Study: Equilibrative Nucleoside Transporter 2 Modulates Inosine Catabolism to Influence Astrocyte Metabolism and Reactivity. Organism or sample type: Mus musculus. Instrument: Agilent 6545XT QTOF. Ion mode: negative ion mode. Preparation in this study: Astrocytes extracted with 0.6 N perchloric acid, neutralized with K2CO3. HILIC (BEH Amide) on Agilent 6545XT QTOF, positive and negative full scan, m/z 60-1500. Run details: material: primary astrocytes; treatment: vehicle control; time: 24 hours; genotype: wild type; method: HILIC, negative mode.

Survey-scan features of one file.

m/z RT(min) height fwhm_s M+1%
98.9 0.13 2.1e4 4 -
100.9 0.13 5.6e3 5 -
83.0 0.15 1.2e3 5 -
73.0 0.41 3.8e2 22 -
136.9 0.56 3.8e2 26 -
695.3 0.81 5.7e2 2 -
220.9 0.82 4.4e3 1 -
417.3 0.82 3.8e3 2 -
222.9 0.82 2.5e3 2 -
165.0 0.82 8.3e2 2 -
389.3 0.83 9.8e4 2 13
59.0 0.83 5.1e4 2 -
374.2 0.83 2.9e3 2 19
434.3 0.83 1.6e3 2 -
293.2 0.83 1.1e3 3 -
265.1 0.84 2.1e3 3 -
473.2 0.84 6.3e2 2 -
217.9 0.88 2.9e3 5 -
200.9 0.88 1.2e3 4 -
102.0 0.88 5.0e2 6 -
215.9 0.89 4.5e3 5 -
198.9 0.89 2.1e3 5 -
451.9 0.89 1.3e3 4 -
449.9 0.89 1.0e3 3 -
453.9 0.89 5.1e2 3 -
219.9 0.89 4.3e2 4 -
283.3 0.90 1.7e3 2 -
255.2 0.91 6.7e3 2 16
320.8 0.92 9.5e2 18 -
322.8 0.92 9.0e2 17 -
201.0 0.94 5.4e2 9 -
217.0 0.96 4.9e2 5 -
336.8 1.07 6.6e2 13 -
338.8 1.07 5.8e2 14 -
217.9 1.22 9.6e2 6 -
200.9 1.22 4.5e2 4 -
220.9 1.23 1.3e4 5 -
222.9 1.23 7.6e3 5 -
224.9 1.23 9.9e2 5 -
236.9 1.24 2.4e3 5 -
217.0 1.24 4.5e2 4 -
103.0 1.24 2.4e3 5 -
98.9 1.25 2.5e6 5 0
83.0 1.25 1.5e5 5 -
85.0 1.25 3.7e4 5 -
249.0 1.25 2.2e3 44 -
69.0 1.25 2.0e3 6 -
95.0 1.25 6.0e2 5 -
114.0 1.26 8.9e3 3 -
67.0 1.26 5.9e3 5 -
238.9 1.26 1.7e3 4 -
57.0 1.26 5.7e2 3 -
69.0 1.26 4.3e2 5 -
204.9 1.26 3.8e2 3 -
62.0 1.27 5.5e3 3 -
77.0 1.27 3.0e3 5 -
255.2 1.27 2.6e3 3 16
183.9 1.27 1.0e3 3 -
283.3 1.27 9.8e2 3 -
239.0 1.27 5.4e2 3 -
59.0 1.28 1.7e3 4 -
342.0 1.28 1.6e3 2 -
141.0 1.28 1.0e3 6 -
285.0 1.28 9.8e2 2 -
201.0 1.28 8.3e2 5 -
227.1 1.28 6.1e2 4 -
229.0 1.29 2.6e3 2 -
146.0 1.29 2.0e3 2 -
199.2 1.29 1.9e3 2 -
344.0 1.29 1.7e3 2 -
143.1 1.29 4.1e3 2 -
500.3 1.29 3.3e3 2 -
134.0 1.30 1.3e3 2 -
242.2 1.39 5.2e2 2 -
229.0 1.45 3.9e2 4 -
80.9 1.46 1.0e3 6 -
78.9 1.47 1.0e3 7 -
344.0 1.49 8.0e2 6 -
208.0 1.50 5.6e2 5 -
77.0 1.50 5.3e2 37 -
130.0 1.51 4.0e3 7 -
239.0 1.52 1.8e4 6 5
71.0 1.52 8.1e2 7 -
80.0 1.52 7.7e2 7 -
148.0 1.52 4.4e2 7 -
124.0 1.53 3.1e3 7 -
115.0 1.53 6.8e2 8 -
269.0 1.65 5.1e2 6 -
217.0 1.68 3.8e2 13 -
134.0 1.69 2.5e3 9 -
119.0 1.74 6.9e2 41 -
141.0 1.76 1.1e3 17 -
112.1 1.77 4.2e2 8 -
71.0 1.82 4.1e2 9 -
121.0 1.83 1.5e3 29 -
135.0 1.83 7.1e2 4 -
165.0 1.84 4.0e2 20 -
198.0 1.88 8.7e3 3 10
233.0 1.88 7.1e2 3 -
200.0 1.88 3.2e3 2 -
